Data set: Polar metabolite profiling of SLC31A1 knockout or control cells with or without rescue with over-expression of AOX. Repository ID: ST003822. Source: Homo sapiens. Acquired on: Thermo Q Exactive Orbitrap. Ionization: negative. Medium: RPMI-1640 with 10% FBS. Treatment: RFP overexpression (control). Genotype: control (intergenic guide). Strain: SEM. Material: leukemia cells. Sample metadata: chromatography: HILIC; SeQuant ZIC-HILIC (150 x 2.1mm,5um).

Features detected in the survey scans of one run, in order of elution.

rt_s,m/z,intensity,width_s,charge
669,99.009,1.1e6,6,-
669,87.009,8.2e5,8,-
669,149.009,7.7e5,14,-
669,135.025,3.6e5,18,-
669,72.993,3.3e5,11,-
669,71.014,2.7e5,51,-
669,154.003,1.9e5,8,-
669,119.035,1.6e5,25,-
669,335.063,1.5e5,28,-
669,172.958,1.2e5,28,-
669,319.012,7.8e4,9,-
669,525.053,7.3e4,11,-
671,235.046,1.8e5,20,-
671,157.087,1.3e5,66,-
671,184.986,9.9e4,14,-
671,144.030,7.5e4,20,-
671,507.100,7.4e4,12,-
671,169.008,7.1e4,14,-
672,610.037,8.8e4,13,1
672,291.017,3.0e5,15,1
672,265.057,2.7e5,13,-
672,290.021,1.3e5,7,-
672,322.045,1.1e5,6,-
672,171.067,9.5e4,60,-
672,249.062,8.5e4,15,-
672,156.031,8.1e4,8,-
672,262.026,7.3e4,12,-
672,152.036,7.2e4,12,-
672,134.047,6.8e4,8,-
673,419.085,6.9e4,21,-
674,197.977,2.6e5,37,-
674,84.009,1.0e5,41,-
674,134.025,7.5e4,8,-
674,149.046,6.8e4,21,-
675,365.037,3.1e5,11,-
675,197.996,3.1e5,18,-
675,154.996,1.6e5,12,-
675,495.044,1.5e5,6,-
675,523.074,1.3e5,20,-
675,395.063,1.1e5,21,-
675,541.085,1.1e5,24,1
675,404.029,1.0e5,3,-
675,159.030,9.9e4,8,-
675,286.029,9.1e4,12,-
675,168.981,8.4e4,11,-
675,422.038,7.8e4,6,-
675,295.031,6.9e4,17,-
675,139.994,6.8e4,15,-
676,477.070,1.7e5,35,1
676,395.027,1.5e5,6,-
677,285.026,8.1e5,12,-
677,483.044,4.8e5,6,1
677,426.070,3.7e5,32,-
677,126.020,1.2e5,73,-
677,179.020,9.7e4,28,-
677,166.055,9.6e4,40,-
677,439.074,9.3e4,25,-
677,143.035,8.3e4,6,-
677,170.995,7.5e4,20,-
678,482.047,9.9e4,9,-
678,257.030,9.3e4,20,-
678,424.043,7.9e5,12,-
678,305.052,5.3e5,15,-
678,193.036,4.2e5,12,-
678,108.004,3.6e5,47,-
678,379.089,3.2e5,61,-
678,291.053,2.6e5,9,-
678,441.069,2.2e5,11,1
678,237.025,1.2e5,11,-
678,439.054,1.1e5,9,-
678,269.041,1.1e5,12,-
678,185.987,9.3e4,21,-
678,440.999,8.7e4,8,-
678,187.098,8.7e4,12,-
678,112.004,8.7e4,32,-
678,497.060,8.5e4,9,-
678,135.056,8.0e4,23,-
678,114.056,8.0e4,17,-
678,158.010,7.2e4,9,-
678,170.010,7.0e4,8,-
678,159.066,6.9e4,11,-
678,344.035,6.8e4,20,-
678,419.047,6.7e4,11,-
680,100.988,6.1e5,5,-
680,268.039,4.4e5,11,-
680,439.034,2.4e5,11,-
680,744.088,1.4e5,12,-
680,241.036,1.3e5,18,-
680,336.026,9.5e4,8,-
680,185.082,9.2e4,31,-
680,140.981,8.5e4,14,-
680,139.004,7.3e4,17,-
680,493.084,7.0e4,13,-
681,337.022,3.3e5,13,1
681,99.009,1.0e6,11,-
681,426.042,3.2e5,14,-
681,371.539,1.1e5,12,2
681,177.041,7.5e4,8,-
681,643.120,7.5e4,15,-
683,381.049,1.1e6,14,1
683,87.009,1.0e6,14,-
683,426.059,7.3e5,14,-
683,485.060,3.5e5,11,-
683,211.035,3.0e5,15,-
683,380.052,2.9e5,17,-
683,88.985,2.1e5,5,-
683,417.052,1.5e5,15,-
683,137.024,1.5e5,75,-
683,189.021,1.0e5,17,-
683,425.073,9.7e4,18,-
683,353.054,8.9e4,14,-
683,484.064,8.0e4,9,-
683,168.984,7.1e4,6,-
684,409.100,1.4e6,22,1
684,441.050,5.5e5,13,1
684,88.991,2.6e5,8,-
684,254.991,1.3e5,15,-
684,185.112,9.5e4,37,-
684,250.950,9.5e4,6,-
684,481.064,7.9e4,5,-
684,457.024,7.8e4,11,-
684,262.025,7.6e4,14,-
684,466.090,7.2e4,17,-
686,210.034,1.1e6,17,-
686,304.996,7.4e5,11,-
686,90.992,4.9e5,15,-
686,263.022,3.0e5,10,-
686,301.021,2.7e5,15,-
686,304.000,2.0e5,10,-
686,443.014,2.0e5,8,-
686,467.085,1.8e5,15,-
686,365.018,1.8e5,9,-
686,393.069,1.8e5,14,-
686,165.097,1.0e5,17,-
686,164.984,1.0e5,14,-
686,651.078,9.9e4,6,-
686,154.948,9.3e4,11,-
686,173.026,9.0e4,8,-
686,134.047,8.6e4,11,-
686,107.991,8.5e4,15,-
686,397.042,8.4e4,15,-
686,226.932,8.3e4,3,-
686,323.007,8.2e4,6,-
687,298.917,7.7e5,10,1
687,148.955,1.2e6,12,-
687,306.016,1.1e6,10,-
687,128.968,4.6e5,12,-
687,215.056,3.0e5,17,-
687,245.030,2.9e5,24,-
687,132.995,2.8e5,12,-
687,322.971,2.6e5,14,-
687,321.009,2.6e5,19,-
687,340.983,2.3e5,14,1
687,233.011,2.2e5,9,-
687,165.046,2.1e5,12,-
687,336.058,2.1e5,32,-
687,165.034,2.0e5,12,-
687,261.006,1.7e5,12,-
687,127.999,1.7e5,47,-
687,200.953,1.6e5,11,-
687,399.058,1.4e5,17,-
687,410.991,1.4e5,11,-
687,161.026,1.3e5,12,-
687,245.011,1.3e5,11,-
687,186.965,1.2e5,14,-
687,338.967,1.1e5,15,-
687,277.018,1.0e5,21,-
687,281.015,9.7e4,12,-
687,439.021,7.7e4,12,-
687,521.059,7.0e4,6,-
689,418.960,1.3e5,11,-
689,89.991,1.3e6,14,-
689,88.991,4.3e5,8,-
689,290.948,2.6e5,10,-
689,110.970,2.5e5,20,-
689,88.965,2.4e5,6,-
689,201.041,2.0e5,15,-
689,155.035,2.0e5,21,-
689,235.027,1.9e5,17,-
689,154.003,1.9e5,6,-
689,204.980,1.3e5,11,-
689,320.995,9.0e4,8,-
689,273.062,7.5e4,23,-
690,410.047,1.4e5,14,-
690,197.996,3.0e5,20,-
690,221.939,1.3e5,9,-
690,273.006,1.2e5,11,-
690,408.060,1.2e5,26,-
690,289.001,1.1e5,10,-
690,202.942,1.1e5,12,-
690,171.030,7.1e4,8,-
690,222.944,6.9e4,8,-
690,149.954,6.8e4,8,-
690,263.005,6.8e4,6,-
692,204.999,6.7e5,12,-
692,88.986,3.4e5,9,-
692,251.077,1.0e5,13,-
694,203.020,1.1e6,14,-
694,408.047,2.9e5,18,-
694,210.973,2.4e5,21,-
694,288.950,1.8e5,28,-
694,231.051,1.1e5,17,-
694,88.992,1.0e5,11,-
694,588.077,8.3e4,14,-
695,409.044,9.4e5,21,-
695,335.062,4.7e5,79,1
695,231.015,2.8e5,17,-
695,235.010,2.0e5,8,-
695,200.966,1.7e5,20,-
695,471.100,1.7e5,13,-
695,611.152,1.4e5,14,-
695,143.035,1.0e5,29,-
695,357.047,9.7e4,16,-
695,204.023,9.2e4,14,-
695,185.009,8.9e4,18,-
695,441.089,7.9e4,16,-
697,75.009,7.9e5,37,-
697,91.022,4.9e5,337,-
697,363.094,1.8e5,13,-
697,611.112,9.3e4,25,-
697,177.041,7.1e4,12,-
698,617.156,2.8e5,12,-
699,257.981,1.2e5,6,-
700,265.020,3.1e5,3,-
700,197.997,2.6e5,8,-
700,142.015,1.5e5,31,-
700,187.025,1.4e5,34,-
700,228.997,1.1e5,4,-
700,308.073,1.1e5,8,-
700,154.048,9.5e4,51,-
700,269.015,8.7e4,26,-
700,618.159,6.7e4,11,-
701,328.980,1.1e5,11,-
701,313.004,7.0e5,46,-
701,217.036,5.8e5,18,-
701,293.052,4.9e5,19,1
701,425.095,4.4e5,26,-
701,186.005,2.9e5,18,-
701,118.942,1.5e5,8,-
701,272.041,8.8e4,12,-
701,304.982,8.0e4,9,-
701,185.987,7.2e4,20,-
702,459.079,9.8e4,20,1
702,261.073,7.8e4,11,-
703,96.960,1.4e6,12,-
703,122.991,5.1e5,81,-
703,513.091,4.8e5,17,1
703,391.033,2.7e5,26,-
703,125.024,2.5e5,80,-
703,449.076,2.5e5,24,-
703,511.075,1.7e5,12,-
703,512.095,1.3e5,15,-
703,214.985,9.9e4,12,-
703,99.020,7.7e4,31,-
703,390.037,7.3e4,24,-
703,391.020,7.3e4,6,-
704,154.014,1.3e6,18,-
704,128.035,1.2e6,46,1
704,99.009,8.4e5,8,-
704,108.004,5.4e5,14,-
704,197.977,4.4e5,6,-
704,365.037,3.2e5,17,-
704,124.017,2.5e5,17,-
704,308.979,2.2e5,11,-
704,461.095,1.1e5,44,-
704,174.041,8.9e4,11,-
704,426.098,7.6e4,23,-
704,159.030,7.3e4,11,-
704,169.087,7.0e4,9,-
704,170.995,6.8e4,14,-
706,213.982,1.1e6,23,-
706,153.990,3.5e5,11,-
706,350.042,1.7e5,12,-
706,251.962,1.2e5,11,-
706,215.020,1.0e5,14,-
706,169.008,8.9e4,9,-
706,187.098,7.4e4,6,-
706,215.978,7.1e4,9,-
707,482.962,5.6e5,16,-
707,351.038,6.4e5,12,1
707,439.054,3.2e5,12,-
707,347.026,2.1e5,15,-
707,233.030,1.9e5,22,-
707,115.040,1.6e5,363,-
707,504.931,1.5e5,16,1
707,129.031,1.0e5,32,-
707,166.055,8.8e4,23,-
707,444.022,8.2e4,12,-
707,314.006,7.1e4,43,-
707,101.061,7.1e4,12,-
709,211.002,1.2e5,11,-
709,362.052,1.1e5,17,-
709,449.094,1.0e5,8,-
709,290.968,9.7e4,9,-
709,129.092,9.5e4,28,-
709,185.082,8.3e4,18,-
709,438.058,8.0e4,17,-
709,493.084,6.9e4,4,-
710,153.989,4.9e5,15,-
710,351.058,2.1e5,23,-
710,212.990,1.8e5,15,-
710,78.959,1.6e5,6,-
710,123.994,1.5e5,14,-
710,261.025,1.5e5,20,-
710,467.068,1.2e5,8,-
710,479.068,1.1e5,6,-
710,150.002,1.1e5,15,-
710,155.018,1.1e5,17,-
710,338.045,9.7e4,4,-
710,123.986,9.6e4,8,-
710,300.037,9.5e4,23,-
710,408.087,9.4e4,15,-
712,244.047,4.5e5,11,1
712,503.982,1.2e5,25,-
712,136.994,1.3e6,15,-
712,108.992,6.1e5,17,-
712,197.999,4.3e5,8,-
712,153.946,3.5e5,14,-
712,318.047,3.0e5,26,-
712,139.994,2.9e5,17,-
712,154.005,2.6e5,6,-
712,312.008,2.1e5,43,-
712,390.982,2.0e5,29,-
712,229.959,1.9e5,21,-
712,123.009,1.8e5,75,-
712,458.903,1.7e5,14,-
712,491.105,1.3e5,20,-
712,393.049,1.1e5,5,-
712,135.057,9.8e4,17,-
712,379.070,9.4e4,6,-
712,448.078,9.0e4,24,-
712,320.035,7.6e4,5,-
712,377.036,7.4e4,5,-
712,221.030,7.0e4,6,-
712,230.986,6.7e4,6,-
713,197.996,1.3e6,17,-
713,207.015,1.3e6,14,-
713,135.986,8.5e5,15,-
713,125.002,8.4e5,17,-
713,107.999,7.1e5,15,-
713,110.991,7.1e5,17,-
713,198.060,4.4e5,12,-
713,154.994,3.0e5,14,-
713,98.490,2.8e5,17,-
713,198.017,2.4e5,11,-
713,309.965,1.4e5,14,-
713,161.036,1.3e5,71,-
713,124.987,1.2e5,11,-
713,139.004,9.0e4,28,-
713,499.095,8.5e4,9,-
715,151.994,8.5e5,17,-
715,154.997,7.6e5,14,-
715,125.995,6.1e5,17,-
715,154.002,5.7e5,14,-
715,124.994,4.1e5,18,-
715,107.991,3.3e5,12,-
715,219.969,3.2e5,14,-
715,138.986,2.5e5,17,-
715,168.984,2.4e5,18,-
715,111.020,2.2e5,224,-
715,419.085,1.5e5,12,-
715,109.007,1.4e5,15,-
715,110.000,1.1e5,14,-
715,137.997,1.1e5,8,-
715,418.963,9.0e4,12,-
715,430.007,8.9e4,5,-
715,233.155,7.9e4,9,-
715,627.110,7.9e4,17,-
715,353.074,7.6e4,5,-
717,197.977,1.2e6,17,-
717,125.007,7.1e5,17,-
717,197.913,5.1e5,15,-
717,338.990,3.9e5,18,-
717,156.001,3.6e5,18,-
717,96.004,1.9e5,15,-
717,193.024,1.5e5,15,-
717,164.018,1.4e5,18,-
717,294.994,1.1e5,16,-
717,208.019,1.1e5,9,-
717,124.998,1.0e5,15,-
717,336.066,9.0e4,5,-
717,87.045,8.4e4,9,-
717,171.988,8.3e4,35,-
717,310.989,8.0e4,13,-
717,269.015,7.7e4,8,-
717,539.126,7.5e4,23,-
718,197.979,1.2e6,11,-
718,154.015,6.7e5,57,-
718,154.985,2.2e5,17,-
718,210.973,2.0e5,9,-
718,583.117,1.5e5,20,1
718,167.989,1.4e5,12,-
718,422.067,8.9e4,16,-
718,223.028,7.1e4,5,-
718,128.007,6.9e4,14,-
720,453.089,7.5e5,54,-
720,421.063,5.0e5,18,-
720,359.026,4.5e5,20,-
720,226.018,4.5e5,58,1
720,321.047,4.2e5,23,-
